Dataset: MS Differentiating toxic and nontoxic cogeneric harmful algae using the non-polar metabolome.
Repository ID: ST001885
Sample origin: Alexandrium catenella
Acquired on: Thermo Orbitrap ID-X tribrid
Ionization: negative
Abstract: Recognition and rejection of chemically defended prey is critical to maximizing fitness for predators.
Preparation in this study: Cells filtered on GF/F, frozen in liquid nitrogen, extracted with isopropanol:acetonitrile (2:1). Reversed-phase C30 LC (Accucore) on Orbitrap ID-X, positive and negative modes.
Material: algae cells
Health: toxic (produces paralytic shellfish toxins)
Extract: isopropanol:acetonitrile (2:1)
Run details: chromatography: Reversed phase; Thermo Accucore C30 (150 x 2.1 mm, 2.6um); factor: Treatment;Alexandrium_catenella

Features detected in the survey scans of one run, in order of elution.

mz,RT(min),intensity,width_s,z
941.568,5.42,1.7e5,5,1
173.435,5.42,1.6e5,5,-
819.567,5.42,1.4e5,5,-
1908.064,5.42,1.4e5,3,1
1869.055,5.42,1.2e5,3,1
231.932,5.42,8.8e4,8,-
991.506,5.43,4.4e5,7,1
170.833,5.43,2.4e5,6,-
1849.048,5.43,2.1e5,3,1
168.836,5.43,1.8e5,6,-
923.513,5.43,1.6e5,4,1
1164.712,5.43,1.0e5,10,-
1848.039,5.43,9.9e4,5,-
1752.117,5.43,9.7e4,4,1
1726.101,5.44,3.0e5,4,1
1681.096,5.44,1.4e5,3,1
818.564,5.45,3.0e5,5,1
1892.069,5.45,2.3e5,3,1
172.830,5.45,1.3e5,7,-
507.443,5.45,1.0e5,6,-
1013.514,5.45,8.7e4,6,-
1061.623,5.45,8.5e4,8,1
701.492,5.46,3.3e5,5,1
858.595,5.46,2.1e5,4,1
1045.681,5.46,1.4e5,10,-
1380.021,5.46,1.1e5,5,1
467.284,5.46,9.1e4,7,-
711.521,5.47,4.7e5,4,1
825.498,5.47,4.3e5,6,1
1289.905,5.47,1.3e5,3,1
1406.039,5.48,1.3e5,3,1
937.549,5.48,1.3e5,4,-
887.626,5.48,1.1e5,4,1
1273.873,5.48,9.0e4,3,1
823.515,5.49,4.8e5,6,1
341.145,5.49,1.2e5,18,-
1618.037,5.49,1.2e5,3,1
633.557,5.49,1.2e5,4,1
822.519,5.49,1.1e5,8,-
703.489,5.49,1.0e5,4,-
1071.697,5.49,9.3e4,9,-
385.010,5.49,8.4e4,17,-
954.515,5.50,1.2e5,4,-
1027.565,5.50,1.0e5,4,1
1013.673,5.51,9.6e4,11,1
1019.501,5.51,9.6e4,4,1
299.099,5.52,4.4e5,16,1
945.648,5.52,1.4e5,7,-
356.998,5.52,8.4e4,6,-
769.547,5.53,8.9e4,4,-
1009.699,5.54,1.0e5,8,1
369.035,5.54,8.5e4,12,-
809.579,5.55,1.1e5,5,1
593.082,5.55,1.0e5,13,-
771.563,5.57,4.2e5,6,1
345.104,5.58,2.2e5,17,-
1035.532,5.58,1.2e5,4,1
1010.558,5.58,9.1e4,5,-
413.005,5.58,8.9e4,5,-
1009.555,5.58,8.9e4,8,-
259.002,5.58,1.5e5,17,-
789.565,5.59,3.3e5,4,1
969.550,5.59,3.1e5,3,1
759.488,5.59,1.0e5,4,-
405.071,5.59,9.0e4,22,-
691.500,5.60,4.1e5,4,1
696.471,5.60,1.8e5,3,-
645.495,5.60,1.4e5,6,-
1153.942,5.60,1.1e5,3,1
479.090,5.60,9.5e4,11,-
515.016,5.60,8.6e4,17,-
628.484,5.61,3.7e5,4,1
787.594,5.61,3.1e5,5,1
797.579,5.61,2.0e5,5,1
855.582,5.61,9.8e4,4,-
401.005,5.61,8.8e4,14,-
276.992,5.62,1.2e5,21,-
213.015,5.62,1.1e5,16,-
483.045,5.62,9.6e4,11,-
447.027,5.62,9.6e4,28,-
677.572,5.62,9.6e4,6,1
723.484,5.63,5.2e5,9,1
1179.958,5.63,3.1e5,3,1
1018.513,5.63,2.5e5,5,1
415.021,5.63,9.1e4,17,-
1045.679,5.64,1.7e5,3,-
722.487,5.64,1.2e5,9,-
1009.013,5.64,1.1e5,5,-
1088.664,5.65,1.4e5,6,1
796.566,5.65,1.4e5,9,-
942.660,5.65,1.0e5,4,-
1091.992,5.65,1.0e5,4,-
805.620,5.66,3.8e5,4,1
1121.694,5.66,2.4e5,4,1
1011.571,5.66,2.1e5,4,1
986.558,5.66,1.9e5,4,1
174.956,5.66,1.5e5,23,-
681.531,5.66,1.5e5,5,-
943.664,5.66,1.3e5,4,-
987.658,5.66,8.9e4,4,1
1039.566,5.66,8.8e4,4,-
495.443,5.67,4.7e5,4,1
611.489,5.67,4.2e5,4,1
516.476,5.67,3.1e5,6,-
1204.977,5.67,2.3e5,4,-
1047.547,5.67,1.7e5,3,1
821.579,5.67,1.5e5,4,1
847.538,5.67,1.2e5,4,-
1086.783,5.67,1.1e5,5,-
351.008,5.67,1.0e5,15,-
1059.715,5.67,9.7e4,9,-
703.494,5.67,9.4e4,7,-
999.678,5.67,9.2e4,4,-
293.176,5.68,4.2e5,8,1
517.470,5.68,3.4e5,6,1
1231.973,5.68,3.1e5,4,1
970.563,5.68,2.8e5,4,1
975.944,5.68,2.6e5,4,1
981.524,5.68,2.5e5,6,1
451.039,5.68,1.4e5,6,-
241.218,5.68,1.3e5,3,-
1061.623,5.68,1.1e5,4,1
949.678,5.68,1.0e5,6,-
983.684,5.68,1.0e5,6,1
861.610,5.68,9.8e4,6,-
383.014,5.68,9.8e4,11,-
1041.705,5.68,8.8e4,4,1
1023.684,5.68,8.5e4,3,-
971.665,5.69,3.1e5,4,1
745.578,5.69,2.4e5,3,1
795.563,5.69,2.3e5,9,-
1161.820,5.69,2.2e5,4,1
994.563,5.69,1.7e5,3,-
993.560,5.69,1.7e5,4,-
691.515,5.69,1.5e5,3,-
601.460,5.69,1.2e5,5,-
1031.684,5.69,1.1e5,8,3
1566.967,5.69,9.8e4,10,-
946.653,5.69,9.6e4,9,-
501.036,5.69,8.9e4,13,-
665.409,5.69,8.8e4,4,-
593.487,5.70,3.7e5,8,1
542.491,5.70,2.8e5,6,1
595.542,5.70,2.5e5,4,1
1018.530,5.70,2.1e5,3,1
1113.654,5.70,1.4e5,4,1
397.889,5.70,1.3e5,11,-
547.399,5.70,1.1e5,4,-
541.488,5.70,1.0e5,3,-
849.576,5.70,9.5e4,4,-
1087.787,5.70,9.5e4,4,-
847.594,5.70,9.1e4,6,-
1060.718,5.70,8.8e4,8,-
1374.010,5.70,3.7e5,2,1
1247.310,5.70,3.1e5,4,1
248.961,5.70,2.9e5,15,-
591.404,5.70,2.2e5,4,1
564.408,5.70,1.4e5,4,-
1158.841,5.70,1.1e5,4,1
665.493,5.70,9.6e4,3,-
565.405,5.71,2.8e5,4,1
1490.058,5.71,9.9e4,3,1
896.509,5.72,2.8e5,5,1
1091.708,5.72,9.9e4,5,1
1743.023,5.73,1.2e5,3,1
974.515,5.74,4.8e5,6,-
961.496,5.74,2.6e5,6,1
883.577,5.74,2.5e5,6,1
1000.529,5.74,2.1e5,6,-
628.552,5.75,9.0e4,5,-
1007.485,5.76,1.5e5,3,1
1896.084,5.76,1.2e5,4,1
1066.541,5.76,9.6e4,5,-
1001.533,5.77,1.8e5,6,1
929.567,5.77,1.8e5,4,1
1014.726,5.77,1.5e5,5,1
691.500,5.77,1.5e5,4,1
200.859,5.77,1.0e5,6,-
1084.537,5.77,9.8e4,6,-
1672.914,5.77,8.8e4,4,1
975.509,5.78,2.2e5,6,1
1095.522,5.78,2.1e5,4,1
1115.540,5.78,1.5e5,6,1
1080.557,5.78,1.3e5,6,1
1133.530,5.78,1.3e5,6,1
1038.546,5.78,1.0e5,6,1
1990.067,5.78,8.8e4,4,1
1179.553,5.78,8.7e4,4,-
909.593,5.79,3.7e5,4,-
955.583,5.79,2.4e5,4,1
905.652,5.79,1.0e5,6,1
1083.465,5.79,9.2e4,3,-
1119.515,5.80,3.4e5,6,1
931.668,5.80,1.5e5,4,1
1083.534,5.80,1.2e5,4,-
1046.682,5.80,1.1e5,11,1
1057.504,5.80,8.5e4,4,1
825.604,5.81,1.1e5,4,1
1187.502,5.81,1.1e5,6,-
665.042,5.81,8.5e4,44,-
